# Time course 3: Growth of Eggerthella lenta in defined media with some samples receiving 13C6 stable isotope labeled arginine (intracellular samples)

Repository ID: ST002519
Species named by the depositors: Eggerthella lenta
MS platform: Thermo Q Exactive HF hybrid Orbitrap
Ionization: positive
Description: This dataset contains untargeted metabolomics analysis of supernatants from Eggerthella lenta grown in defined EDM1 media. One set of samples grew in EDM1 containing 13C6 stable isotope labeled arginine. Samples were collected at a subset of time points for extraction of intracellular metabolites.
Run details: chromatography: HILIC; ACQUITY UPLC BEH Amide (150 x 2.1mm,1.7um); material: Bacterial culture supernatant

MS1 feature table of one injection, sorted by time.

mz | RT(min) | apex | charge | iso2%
141.9289 | 3.04 | 4.7e4 | - | -
135.1018 | 3.05 | 3.1e4 | - | -
212.2119 | 3.05 | 3.0e4 | - | -
214.0525 | 3.06 | 6.2e4 | - | -
214.1306 | 3.06 | 4.3e4 | - | -
119.0715 | 3.07 | 3.9e4 | - | -
309.8953 | 3.07 | 3.5e4 | - | -
64.0160 | 3.07 | 3.2e4 | - | -
182.1538 | 3.07 | 3.1e4 | - | -
200.0744 | 3.08 | 3.5e4 | - | -
144.9926 | 3.09 | 5.6e4 | - | -
203.1256 | 3.09 | 3.6e4 | - | -
176.1438 | 3.09 | 3.6e4 | - | -
158.9980 | 3.09 | 3.5e4 | - | -
215.1039 | 3.10 | 1.0e5 | - | -
194.1590 | 3.10 | 4.0e4 | - | -
214.2059 | 3.10 | 3.6e4 | - | -
114.9353 | 3.10 | 2.9e4 | - | -
115.9642 | 3.11 | 9.8e4 | - | -
198.1953 | 3.11 | 8.3e4 | - | -
99.9692 | 3.11 | 6.0e4 | - | -
145.0973 | 3.11 | 4.7e4 | - | -
206.0669 | 3.11 | 4.3e4 | - | -
337.1214 | 3.11 | 4.0e4 | - | -
126.1279 | 3.11 | 4.0e4 | - | -
143.1544 | 3.11 | 3.2e4 | - | -
88.9685 | 3.11 | 2.9e4 | - | -
198.1769 | 3.12 | 2.8e5 | - | -
197.1682 | 3.12 | 8.2e4 | - | -
183.0319 | 3.12 | 6.1e4 | - | -
363.7899 | 3.12 | 3.7e4 | - | -
302.2691 | 3.12 | 3.3e4 | - | -
188.1290 | 3.12 | 3.1e4 | - | -
214.0705 | 3.13 | 3.0e5 | - | -
214.1122 | 3.13 | 2.1e5 | - | -
214.9727 | 3.13 | 1.6e5 | - | -
213.2126 | 3.13 | 1.5e5 | - | -
182.9774 | 3.13 | 1.4e5 | - | -
328.8926 | 3.13 | 7.2e4 | - | -
99.0138 | 3.13 | 6.8e4 | - | -
